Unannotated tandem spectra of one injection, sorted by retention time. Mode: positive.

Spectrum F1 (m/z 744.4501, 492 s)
{"mzs": [115.113, 117.092, 195.144, 233.904, 306.204, 429.285, 619.414, 620.411, 629.461, 643.517, 647.470, 648.470, 648.560, 649.460, 661.368, 661.472, 662.348, 663.443],
 "intensities": [5, 5, 6, 5, 6, 5, 5, 7, 12, 5, 100, 34, 5, 8, 9, 5, 9, 8]}

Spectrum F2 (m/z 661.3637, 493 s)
{"mzs": [133.086, 142.938, 177.108, 239.084, 265.104, 449.310, 541.408, 542.411, 543.410, 557.404, 581.390, 581.456, 582.489, 583.490, 584.500, 650.961, 659.488, 661.356],
 "intensities": [2, 3, 2, 5, 2, 2, 15, 11, 3, 2, 3, 7, 7, 5, 2, 2, 3, 100]}

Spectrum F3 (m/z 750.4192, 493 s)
{"mzs": [142.938, 151.028, 173.150, 195.059, 231.190, 239.086, 283.112, 453.354, 541.404, 586.426, 626.514, 627.526, 629.459, 630.461, 631.463, 648.474, 670.562, 750.411],
 "intensities": [6, 6, 7, 7, 7, 8, 6, 8, 7, 6, 13, 9, 65, 27, 9, 7, 8, 100]}

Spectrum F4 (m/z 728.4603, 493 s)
{"mzs": [117.091, 133.090, 284.148, 338.103, 370.790, 541.392, 599.484, 603.441, 604.447, 605.448, 606.446, 627.512, 644.518, 645.560, 647.469, 648.474, 649.468, 711.541],
 "intensities": [4, 3, 4, 4, 4, 4, 4, 100, 45, 9, 5, 9, 4, 4, 65, 23, 6, 4]}

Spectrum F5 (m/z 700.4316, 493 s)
{"mzs": [283.111, 287.135, 559.407, 575.396, 581.383, 585.433, 603.443, 604.450, 605.448, 619.414, 620.414, 621.422],
 "intensities": [3, 3, 4, 5, 3, 20, 100, 46, 11, 12, 5, 4]}

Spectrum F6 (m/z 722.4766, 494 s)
{"mzs": [585.441, 598.477, 625.490, 626.516, 627.523, 628.517, 642.515, 643.514, 644.521, 647.472],
 "intensities": [4, 5, 9, 38, 11, 4, 100, 31, 6, 21]}

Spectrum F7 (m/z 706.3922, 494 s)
{"mzs": [142.936, 195.060, 239.086, 265.101, 283.111, 343.315, 361.269, 365.132, 541.410, 581.406, 585.435, 586.435, 587.443, 588.450, 605.452, 626.528, 627.522, 706.386],
 "intensities": [8, 6, 7, 7, 6, 4, 5, 11, 9, 7, 87, 26, 4, 4, 5, 5, 6, 100]}

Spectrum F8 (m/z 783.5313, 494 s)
{"mzs": [145.114, 177.088, 284.869, 427.285, 602.433, 656.543, 669.490, 686.539, 687.539, 688.547, 689.558, 691.494, 692.488, 707.480, 757.510, 762.453, 766.486, 781.354],
 "intensities": [6, 4, 5, 5, 5, 5, 5, 74, 36, 11, 6, 100, 5, 6, 5, 4, 6, 7]}

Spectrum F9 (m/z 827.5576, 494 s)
{"mzs": [117.093, 124.993, 131.064, 133.084, 203.140, 298.735, 368.249, 391.205, 519.355, 663.357, 682.334, 730.574, 731.570, 732.566, 733.562, 735.523, 736.544, 815.480],
 "intensities": [7, 8, 7, 14, 7, 11, 8, 7, 8, 8, 8, 100, 60, 22, 8, 89, 8, 8]}

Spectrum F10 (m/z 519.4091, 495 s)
{"mzs": [115.112, 117.091, 173.154, 175.129, 231.194, 233.172, 243.177, 251.181, 269.723, 272.194, 289.232, 510.892, 511.391, 511.895, 512.888, 513.370, 513.873, 519.405],
 "intensities": [17, 13, 19, 13, 11, 11, 13, 12, 15, 12, 11, 100, 43, 30, 9, 36, 13, 76]}

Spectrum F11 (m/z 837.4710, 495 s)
{"mzs": [115.116, 151.039, 239.089, 269.718, 329.184, 708.464, 717.511, 718.521, 719.519, 735.533, 736.523, 737.526, 749.398, 750.404, 751.396, 757.570, 834.397, 837.463],
 "intensities": [5, 5, 8, 8, 4, 5, 38, 13, 7, 9, 26, 14, 10, 6, 5, 7, 5, 100]}

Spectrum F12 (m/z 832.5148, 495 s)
{"mzs": [173.160, 352.978, 535.487, 570.819, 717.513, 732.570, 735.520, 736.352, 736.526, 737.530, 749.409, 750.428, 751.497, 830.641],
 "intensities": [3, 3, 3, 4, 11, 6, 100, 3, 44, 6, 10, 6, 6, 3]}

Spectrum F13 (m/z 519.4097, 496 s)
{"mzs": [115.110, 117.089, 173.152, 214.152, 231.194, 233.173, 243.174, 269.717, 270.222, 272.196, 298.739, 301.217, 510.890, 511.393, 511.895, 513.370, 513.872, 519.404],
 "intensities": [16, 15, 34, 6, 16, 10, 10, 15, 8, 10, 7, 10, 100, 84, 28, 35, 25, 71]}

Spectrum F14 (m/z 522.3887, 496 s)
{"mzs": [115.111, 117.092, 173.153, 214.156, 231.194, 243.175, 269.721, 272.196, 510.891, 511.395, 511.895, 513.369, 513.872, 514.375, 519.401, 519.908, 520.400, 522.385],
 "intensities": [31, 18, 69, 25, 18, 36, 28, 29, 79, 88, 39, 85, 49, 24, 56, 49, 29, 100]}

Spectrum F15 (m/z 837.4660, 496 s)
{"mzs": [115.111, 145.122, 301.214, 322.238, 451.247, 503.948, 686.540, 715.584, 717.511, 718.515, 735.524, 736.524, 737.523, 738.546, 751.409, 757.563, 759.574, 837.459],
 "intensities": [5, 5, 5, 5, 5, 5, 5, 5, 40, 10, 6, 27, 5, 8, 6, 6, 7, 100]}

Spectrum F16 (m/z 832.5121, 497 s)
{"mzs": [209.010, 263.091, 272.195, 333.222, 707.456, 710.465, 717.507, 730.556, 731.556, 732.575, 735.521, 736.521, 737.538, 738.529, 749.399, 755.492, 758.566, 829.617],
 "intensities": [11, 12, 9, 9, 11, 9, 22, 10, 14, 9, 100, 53, 22, 11, 16, 9, 10, 9]}

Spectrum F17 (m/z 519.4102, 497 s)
{"mzs": [115.110, 117.090, 173.153, 175.131, 214.151, 231.194, 243.176, 269.716, 272.191, 289.237, 298.738, 327.759, 510.892, 511.393, 511.893, 513.369, 513.870, 519.404],
 "intensities": [15, 10, 28, 7, 8, 8, 8, 14, 9, 6, 11, 8, 100, 45, 12, 35, 20, 60]}

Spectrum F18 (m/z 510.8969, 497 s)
{"mzs": [115.109, 117.092, 173.153, 174.154, 175.132, 214.153, 231.194, 233.172, 241.199, 243.175, 269.718, 270.219, 289.233, 298.740, 327.762, 347.276, 365.278, 463.368],
 "intensities": [46, 13, 100, 15, 14, 20, 30, 39, 13, 28, 29, 19, 15, 22, 32, 16, 16, 13]}

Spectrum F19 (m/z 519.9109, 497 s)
{"mzs": [115.110, 117.091, 173.152, 214.153, 231.194, 233.174, 241.199, 243.174, 269.717, 298.739, 301.216, 327.765, 510.891, 511.393, 511.895, 513.369, 513.871, 519.906],
 "intensities": [15, 9, 32, 14, 14, 9, 8, 20, 14, 9, 8, 7, 100, 71, 17, 32, 20, 38]}

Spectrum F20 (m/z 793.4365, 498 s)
{"mzs": [145.071, 154.087, 278.254, 409.313, 475.377, 521.459, 611.332, 641.173, 673.488, 674.481, 691.502, 692.499, 693.507, 694.535, 713.529, 786.404, 791.585, 793.435],
 "intensities": [7, 7, 7, 8, 7, 7, 12, 7, 37, 17, 9, 18, 8, 7, 9, 8, 12, 100]}

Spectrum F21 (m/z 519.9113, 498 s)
{"mzs": [115.111, 117.090, 173.152, 214.154, 231.195, 233.173, 243.177, 269.718, 272.193, 298.741, 347.280, 510.891, 511.393, 511.896, 512.391, 513.370, 513.871, 519.908],
 "intensities": [16, 14, 43, 11, 14, 10, 9, 14, 8, 11, 7, 100, 59, 23, 7, 48, 21, 41]}

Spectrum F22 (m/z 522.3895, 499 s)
{"mzs": [115.110, 173.153, 214.154, 231.195, 233.172, 243.176, 269.717, 272.196, 298.737, 510.890, 511.392, 511.896, 513.370, 513.869, 519.405, 519.906, 520.406, 522.384],
 "intensities": [27, 51, 14, 33, 17, 24, 19, 16, 16, 73, 72, 21, 54, 41, 45, 37, 21, 100]}

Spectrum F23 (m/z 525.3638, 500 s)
{"mzs": [102.067, 116.114, 185.134, 214.156, 243.176, 301.214, 302.223, 513.372, 513.870, 514.377, 514.872, 518.886, 519.392, 521.882, 522.383, 522.884, 523.387, 525.361],
 "intensities": [14, 13, 25, 24, 34, 18, 14, 23, 53, 28, 23, 28, 14, 46, 100, 72, 39, 38]}

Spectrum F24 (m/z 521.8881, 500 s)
{"mzs": [115.111, 173.152, 214.152, 231.194, 233.173, 243.175, 269.720, 272.194, 298.736, 510.891, 511.391, 511.894, 513.367, 513.872, 514.374, 519.404, 519.908, 521.882],
 "intensities": [18, 33, 9, 19, 13, 14, 23, 16, 8, 64, 48, 26, 39, 22, 7, 36, 19, 100]}

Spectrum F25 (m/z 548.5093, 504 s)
{"mzs": [96.079, 109.104, 117.091, 144.113, 166.088, 173.152, 208.134, 234.174, 251.187, 260.922, 269.721, 272.208, 300.287, 301.298, 327.764, 347.274, 366.130, 546.371],
 "intensities": [40, 34, 35, 42, 35, 76, 35, 42, 35, 40, 40, 35, 100, 35, 40, 56, 35, 34]}

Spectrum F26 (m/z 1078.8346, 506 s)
{"mzs": [101.057, 150.015, 192.942, 320.870, 347.271, 466.235, 551.691, 799.532, 1046.050, 1078.821],
 "intensities": [7, 8, 7, 9, 7, 8, 9, 9, 9, 100]}

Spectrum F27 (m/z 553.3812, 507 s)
{"mzs": [111.915, 115.110, 116.112, 123.946, 214.150, 231.195, 243.173, 340.239, 369.252, 371.243, 541.424, 542.393, 542.891, 543.385, 550.900, 551.403, 551.635, 553.380],
 "intensities": [6, 5, 5, 6, 9, 7, 11, 7, 7, 6, 7, 28, 14, 7, 100, 49, 8, 46]}

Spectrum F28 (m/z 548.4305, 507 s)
{"mzs": [115.111, 117.091, 173.151, 231.192, 233.175, 243.171, 269.721, 270.218, 289.237, 298.737, 327.760, 539.911, 540.413, 540.915, 542.389, 542.890, 543.398, 548.423],
 "intensities": [5, 8, 17, 14, 5, 7, 11, 5, 6, 8, 6, 52, 49, 13, 21, 12, 7, 100]}

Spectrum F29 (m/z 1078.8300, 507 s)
{"mzs": [115.108, 173.155, 207.014, 231.197, 289.221, 391.283, 614.394, 622.770, 769.606, 955.036, 1049.254, 1061.788, 1066.799, 1078.817],
 "intensities": [5, 5, 4, 5, 4, 5, 7, 4, 4, 4, 5, 4, 4, 100]}

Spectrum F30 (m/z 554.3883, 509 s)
{"mzs": [115.111, 173.153, 174.155, 214.156, 231.196, 243.173, 272.195, 272.697, 369.260, 542.390, 542.892, 543.391, 543.894, 550.905, 551.406, 551.906, 552.404, 554.381],
 "intensities": [15, 19, 9, 12, 8, 17, 14, 17, 8, 26, 42, 17, 13, 77, 100, 95, 50, 50]}

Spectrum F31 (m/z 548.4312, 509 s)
{"mzs": [115.110, 117.090, 173.152, 231.194, 233.173, 243.175, 269.718, 270.222, 272.194, 289.235, 299.239, 327.759, 539.912, 540.413, 540.913, 542.390, 542.890, 548.425],
 "intensities": [17, 7, 24, 11, 6, 7, 9, 6, 7, 6, 6, 6, 76, 49, 14, 17, 8, 100]}

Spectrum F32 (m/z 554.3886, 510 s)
{"mzs": [115.112, 117.089, 173.152, 185.133, 214.154, 243.175, 272.195, 301.213, 542.392, 542.890, 543.389, 543.891, 544.400, 550.904, 551.405, 551.907, 552.404, 554.383],
 "intensities": [8, 5, 16, 5, 12, 6, 8, 8, 17, 29, 13, 6, 6, 46, 100, 47, 20, 36]}

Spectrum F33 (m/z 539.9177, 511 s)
{"mzs": [115.111, 116.113, 117.088, 173.152, 174.157, 175.136, 185.131, 214.155, 231.195, 233.171, 241.196, 243.175, 251.182, 269.717, 272.193, 289.237, 298.741, 539.911],
 "intensities": [55, 12, 27, 100, 14, 11, 16, 24, 43, 24, 16, 15, 14, 19, 12, 20, 26, 86]}

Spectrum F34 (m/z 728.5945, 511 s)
{"mzs": [133.085, 141.112, 175.127, 177.110, 178.116, 184.884, 216.922, 333.828, 337.104, 338.103, 365.138, 371.223, 459.269, 497.355, 682.485, 711.560, 712.566, 728.589],
 "intensities": [6, 6, 5, 10, 5, 6, 6, 7, 9, 6, 6, 8, 10, 6, 6, 9, 11, 100]}

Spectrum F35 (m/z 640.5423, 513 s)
{"mzs": [133.083, 134.090, 173.153, 178.113, 179.119, 181.949, 185.136, 231.194, 233.172, 270.223, 298.725, 330.737, 371.227, 385.373, 408.301, 623.507, 624.509, 640.536],
 "intensities": [16, 9, 25, 10, 9, 10, 18, 15, 18, 10, 10, 10, 26, 10, 12, 63, 14, 100]}

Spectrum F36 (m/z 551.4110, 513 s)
{"mzs": [115.111, 117.089, 159.137, 173.153, 175.132, 185.133, 214.153, 231.193, 232.198, 233.174, 243.175, 269.715, 272.196, 289.233, 291.215, 347.280, 430.281, 521.410],
 "intensities": [41, 21, 12, 100, 27, 37, 69, 45, 13, 38, 52, 14, 22, 23, 18, 16, 12, 12]}

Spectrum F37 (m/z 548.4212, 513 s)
{"mzs": [115.111, 117.090, 173.151, 174.158, 231.192, 232.199, 233.172, 234.178, 269.718, 298.737, 328.266, 539.912, 540.415, 540.914, 541.420, 542.391, 542.889, 548.426],
 "intensities": [10, 8, 22, 6, 17, 7, 14, 7, 8, 7, 9, 58, 42, 20, 6, 20, 6, 100]}

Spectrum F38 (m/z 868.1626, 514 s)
{"mzs": [108.085, 115.112, 117.090, 157.118, 173.153, 175.136, 231.193, 238.950, 239.070, 255.223, 291.201, 337.124, 349.261, 365.137, 443.831, 601.486, 781.010, 868.157],
 "intensities": [6, 17, 6, 7, 21, 10, 10, 6, 6, 6, 6, 6, 6, 8, 7, 6, 6, 100]}

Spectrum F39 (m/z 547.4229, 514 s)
{"mzs": [173.153, 174.158, 175.134, 214.153, 231.196, 244.166, 269.720, 289.240, 298.734, 320.235, 330.238, 463.359, 539.913, 540.412, 540.890, 540.920, 542.389, 542.883],
 "intensities": [24, 14, 10, 8, 9, 14, 12, 10, 16, 8, 10, 8, 100, 56, 16, 14, 52, 12]}

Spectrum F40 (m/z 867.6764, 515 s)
{"mzs": [115.110, 147.114, 173.153, 175.130, 185.133, 227.156, 231.191, 233.171, 250.195, 260.861, 289.242, 437.230, 472.256, 482.354, 656.975, 735.521, 853.504, 866.061],
 "intensities": [47, 26, 51, 45, 30, 27, 53, 100, 31, 30, 31, 27, 30, 35, 30, 28, 28, 34]}

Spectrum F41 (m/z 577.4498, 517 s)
{"mzs": [115.110, 117.089, 173.150, 212.181, 214.155, 241.195, 269.721, 289.236, 298.741, 327.756, 330.736, 342.255, 568.932, 569.431, 569.939, 571.414, 571.909, 577.446],
 "intensities": [17, 19, 8, 8, 13, 8, 14, 9, 13, 12, 8, 9, 33, 38, 16, 10, 15, 100]}

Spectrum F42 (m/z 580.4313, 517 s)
{"mzs": [115.111, 117.089, 173.153, 214.153, 231.193, 233.178, 270.214, 505.324, 568.934, 569.431, 569.937, 570.428, 571.414, 571.904, 577.448, 577.948, 578.451, 580.425],
 "intensities": [15, 26, 14, 15, 30, 13, 12, 14, 63, 39, 25, 13, 14, 13, 24, 100, 59, 91]}

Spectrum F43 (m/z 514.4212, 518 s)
{"mzs": [177.083, 260.925, 511.350, 512.409, 514.414],
 "intensities": [21, 19, 9, 12, 100]}

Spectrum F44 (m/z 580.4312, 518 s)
{"mzs": [115.111, 117.091, 173.152, 231.194, 233.172, 243.173, 269.716, 388.283, 568.931, 569.430, 569.937, 570.436, 571.409, 571.907, 577.446, 577.947, 578.447, 580.424],
 "intensities": [7, 10, 9, 14, 16, 6, 9, 7, 40, 37, 24, 8, 20, 10, 72, 91, 38, 100]}

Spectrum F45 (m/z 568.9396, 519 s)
{"mzs": [115.075, 115.111, 117.088, 173.152, 174.156, 175.133, 231.191, 233.172, 243.174, 269.716, 270.221, 272.196, 289.233, 298.737, 299.242, 308.731, 405.327, 568.933],
 "intensities": [13, 32, 31, 94, 20, 25, 30, 19, 18, 42, 24, 19, 35, 36, 14, 13, 13, 100]}

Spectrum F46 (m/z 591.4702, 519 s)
{"mzs": [129.057, 173.148, 231.199, 232.055, 233.171, 269.711, 297.283, 308.225, 342.287, 366.133, 582.942, 588.085, 588.406, 588.755, 588.895, 589.425, 589.740, 591.462],
 "intensities": [8, 15, 13, 7, 8, 8, 7, 8, 7, 8, 25, 8, 15, 9, 7, 11, 7, 100]}

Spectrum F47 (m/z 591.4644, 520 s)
{"mzs": [117.089, 173.151, 232.203, 241.209, 337.106, 344.243, 568.937, 582.941, 583.449, 587.904, 588.093, 588.415, 588.751, 588.902, 589.383, 589.416, 589.887, 591.461],
 "intensities": [6, 12, 7, 5, 6, 6, 9, 10, 19, 6, 9, 6, 9, 22, 6, 8, 6, 100]}

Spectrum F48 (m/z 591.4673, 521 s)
{"mzs": [173.152, 231.196, 289.238, 298.739, 309.703, 571.424, 579.895, 580.396, 582.947, 583.450, 583.959, 587.913, 588.096, 588.422, 588.911, 589.090, 589.412, 591.463],
 "intensities": [7, 6, 5, 5, 5, 5, 5, 5, 6, 10, 6, 9, 5, 9, 8, 5, 10, 100]}

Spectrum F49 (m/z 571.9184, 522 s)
{"mzs": [115.111, 117.090, 173.154, 185.133, 214.154, 231.194, 233.176, 241.199, 243.176, 269.719, 272.193, 289.236, 298.739, 301.216, 568.933, 569.437, 569.936, 571.914],
 "intensities": [49, 26, 100, 22, 36, 42, 23, 28, 30, 22, 31, 21, 29, 21, 53, 65, 31, 21]}

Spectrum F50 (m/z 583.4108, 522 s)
{"mzs": [115.111, 173.153, 185.135, 214.154, 231.193, 243.176, 272.198, 301.217, 369.259, 571.409, 571.912, 572.413, 572.917, 579.925, 580.425, 580.927, 581.428, 583.405],
 "intensities": [8, 13, 5, 14, 5, 13, 9, 11, 5, 9, 18, 9, 7, 51, 100, 54, 31, 56]}

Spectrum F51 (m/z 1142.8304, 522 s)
{"mzs": [230.927, 428.310, 582.885, 889.033, 1035.724, 1137.786, 1137.871, 1138.864, 1139.881, 1140.862, 1142.823],
 "intensities": [5, 5, 7, 5, 6, 4, 7, 15, 13, 5, 100]}

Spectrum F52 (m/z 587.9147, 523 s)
{"mzs": [108.085, 115.077, 160.147, 173.153, 213.129, 289.243, 325.218, 368.249, 408.285, 538.933, 568.926, 579.379, 580.410, 581.087, 583.446, 584.408, 586.104, 587.910],
 "intensities": [12, 15, 14, 28, 12, 17, 12, 15, 12, 14, 14, 37, 21, 21, 12, 20, 26, 100]}

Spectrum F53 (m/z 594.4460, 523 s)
{"mzs": [139.912, 173.150, 175.135, 227.203, 278.237, 289.228, 313.198, 327.765, 509.790, 568.937, 582.950, 583.462, 583.980, 590.887, 591.462, 591.964, 592.472, 594.437],
 "intensities": [9, 12, 14, 18, 8, 9, 8, 9, 9, 14, 8, 21, 14, 10, 48, 100, 61, 53]}

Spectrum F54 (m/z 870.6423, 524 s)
{"mzs": [115.110, 117.090, 157.121, 173.151, 174.155, 231.192, 233.175, 289.237, 369.263, 429.282, 445.307, 859.147, 859.669, 867.654, 868.159, 868.659, 868.740, 870.636],
 "intensities": [9, 10, 4, 15, 5, 8, 6, 4, 5, 5, 6, 5, 6, 100, 82, 42, 7, 65]}

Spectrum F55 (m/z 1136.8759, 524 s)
{"mzs": [117.087, 174.158, 226.026, 249.059, 290.250, 388.868, 996.025, 1120.831, 1134.836],
 "intensities": [60, 83, 54, 69, 57, 54, 63, 43, 100]}

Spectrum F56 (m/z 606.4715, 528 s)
{"mzs": [115.108, 117.090, 173.149, 173.181, 175.131, 231.191, 232.201, 244.157, 255.161, 269.714, 272.190, 327.764, 365.134, 597.957, 598.456, 600.435, 604.481, 606.468],
 "intensities": [11, 6, 7, 5, 9, 5, 5, 5, 5, 8, 6, 5, 8, 9, 22, 9, 6, 100]}

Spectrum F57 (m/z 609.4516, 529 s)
{"mzs": [117.089, 173.151, 175.139, 231.193, 233.172, 243.178, 330.229, 369.283, 597.953, 598.455, 598.943, 599.472, 600.433, 600.927, 606.466, 606.967, 607.473, 609.445],
 "intensities": [12, 18, 8, 20, 12, 12, 10, 8, 26, 33, 12, 10, 11, 10, 100, 71, 62, 75]}

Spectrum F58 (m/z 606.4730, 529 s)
{"mzs": [115.110, 117.089, 173.153, 175.139, 231.191, 269.715, 298.744, 327.752, 487.305, 597.955, 598.452, 598.541, 598.964, 599.460, 600.431, 600.937, 601.428, 606.467],
 "intensities": [6, 8, 15, 4, 3, 6, 3, 4, 3, 26, 24, 3, 8, 7, 5, 4, 5, 100]}

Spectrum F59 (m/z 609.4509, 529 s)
{"mzs": [117.091, 173.153, 175.132, 231.195, 233.176, 243.171, 298.740, 356.775, 529.404, 597.956, 598.453, 598.957, 600.433, 600.936, 606.464, 606.969, 607.473, 609.449],
 "intensities": [25, 17, 16, 13, 20, 9, 8, 7, 7, 24, 42, 21, 17, 7, 100, 82, 58, 100]}

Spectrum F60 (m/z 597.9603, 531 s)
{"mzs": [115.110, 117.089, 173.152, 174.155, 231.194, 233.167, 243.181, 250.202, 269.715, 270.218, 272.197, 289.239, 298.744, 299.249, 327.760, 356.784, 556.432, 597.952],
 "intensities": [29, 17, 50, 15, 16, 14, 16, 11, 20, 14, 21, 17, 28, 10, 15, 10, 10, 100]}

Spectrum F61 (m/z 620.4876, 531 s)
{"mzs": [117.092, 173.153, 174.159, 231.194, 250.199, 330.235, 331.233, 379.299, 597.966, 612.476, 612.976, 616.932, 617.462, 617.802, 617.930, 618.429, 618.933, 620.483],
 "intensities": [12, 28, 7, 6, 7, 9, 8, 8, 9, 10, 6, 10, 14, 14, 11, 9, 7, 100]}

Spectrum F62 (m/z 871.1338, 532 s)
{"mzs": [115.110, 117.088, 173.153, 174.156, 214.152, 231.193, 232.198, 233.173, 347.275, 387.265, 445.330, 859.132, 867.659, 868.156, 868.656, 869.160, 869.548, 871.138],
 "intensities": [20, 16, 22, 7, 8, 10, 7, 10, 5, 6, 5, 7, 95, 100, 81, 48, 6, 78]}

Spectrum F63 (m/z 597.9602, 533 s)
{"mzs": [115.110, 117.090, 173.152, 175.130, 214.153, 231.195, 233.174, 243.174, 269.719, 270.221, 289.234, 298.740, 299.240, 327.761, 330.239, 356.780, 405.316, 597.955],
 "intensities": [26, 14, 60, 9, 9, 23, 19, 12, 19, 12, 21, 27, 10, 19, 10, 8, 9, 100]}

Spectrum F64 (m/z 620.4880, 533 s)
{"mzs": [101.095, 115.110, 160.140, 173.151, 231.194, 269.716, 608.902, 611.971, 612.471, 616.923, 617.444, 617.457, 617.801, 617.932, 618.141, 618.434, 618.509, 620.483],
 "intensities": [7, 7, 8, 11, 9, 7, 9, 13, 17, 15, 13, 13, 12, 10, 7, 7, 12, 100]}

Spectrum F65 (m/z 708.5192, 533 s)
{"mzs": [251.043, 252.052, 327.077, 328.078, 363.166, 365.132, 383.139, 384.143, 439.201, 440.199, 495.264, 496.267, 497.277, 608.403, 663.453, 664.453, 665.459, 708.509],
 "intensities": [7, 6, 31, 10, 5, 11, 54, 12, 53, 16, 41, 17, 5, 13, 100, 35, 6, 64]}

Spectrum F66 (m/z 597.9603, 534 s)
{"mzs": [115.111, 117.090, 173.152, 175.131, 214.152, 231.194, 233.173, 241.197, 243.175, 269.718, 270.220, 289.236, 298.738, 301.218, 327.762, 328.263, 386.307, 597.954],
 "intensities": [25, 17, 68, 9, 9, 30, 18, 9, 24, 24, 12, 18, 21, 12, 8, 8, 8, 100]}

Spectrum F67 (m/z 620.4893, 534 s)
{"mzs": [115.111, 173.151, 290.231, 327.764, 415.321, 457.685, 608.414, 611.985, 612.471, 612.975, 615.020, 616.926, 617.441, 617.799, 617.937, 618.126, 618.939, 620.482],
 "intensities": [9, 6, 4, 3, 3, 3, 3, 4, 8, 3, 3, 6, 8, 8, 6, 6, 3, 100]}

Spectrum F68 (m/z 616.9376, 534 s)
{"mzs": [115.111, 117.089, 173.155, 175.132, 231.188, 233.180, 420.299, 597.959, 608.923, 609.427, 611.970, 612.482, 612.967, 613.418, 613.474, 613.552, 614.433, 616.932],
 "intensities": [32, 57, 77, 26, 47, 32, 25, 31, 27, 31, 56, 29, 38, 33, 31, 30, 28, 100]}

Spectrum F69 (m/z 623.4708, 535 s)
{"mzs": [115.111, 173.151, 298.739, 386.300, 445.303, 611.966, 612.458, 612.965, 617.792, 618.140, 619.444, 619.919, 620.136, 620.401, 620.486, 620.986, 621.482, 623.464],
 "intensities": [11, 21, 13, 10, 11, 17, 11, 12, 16, 11, 12, 15, 19, 13, 81, 98, 36, 100]}

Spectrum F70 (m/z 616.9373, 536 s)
{"mzs": [115.112, 173.153, 186.122, 224.066, 227.202, 241.199, 398.847, 399.308, 400.321, 412.199, 608.413, 608.914, 610.960, 611.962, 613.430, 613.946, 614.475, 616.933],
 "intensities": [16, 13, 10, 9, 9, 10, 9, 9, 9, 9, 14, 11, 9, 14, 13, 15, 12, 100]}

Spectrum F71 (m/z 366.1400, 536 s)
{"mzs": [277.184, 284.292, 321.058, 366.138],
 "intensities": [15, 11, 12, 100]}

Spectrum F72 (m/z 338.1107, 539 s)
{"mzs": [107.966, 125.128, 151.093, 211.143, 257.108, 336.190],
 "intensities": [100, 79, 83, 100, 83, 96]}

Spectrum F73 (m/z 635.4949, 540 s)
{"mzs": [173.153, 175.132, 226.908, 231.197, 233.178, 270.724, 276.264, 299.234, 359.258, 423.836, 621.477, 626.976, 627.475, 627.974, 631.659, 632.833, 633.149, 635.489],
 "intensities": [10, 10, 11, 15, 14, 11, 10, 10, 11, 20, 10, 12, 17, 15, 12, 20, 10, 100]}

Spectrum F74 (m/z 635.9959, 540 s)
{"mzs": [115.108, 117.090, 174.158, 175.139, 185.130, 231.197, 233.180, 298.740, 301.221, 328.269, 415.329, 626.979, 627.483, 627.987, 629.454, 629.950, 632.406, 635.991],
 "intensities": [9, 12, 9, 5, 5, 9, 7, 6, 5, 5, 5, 17, 18, 8, 15, 10, 7, 100]}

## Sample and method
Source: Homo sapiens
Instrument: maXis
Study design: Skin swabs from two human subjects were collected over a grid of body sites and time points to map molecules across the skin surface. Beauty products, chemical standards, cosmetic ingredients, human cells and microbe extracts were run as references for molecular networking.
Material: skin swab
Study: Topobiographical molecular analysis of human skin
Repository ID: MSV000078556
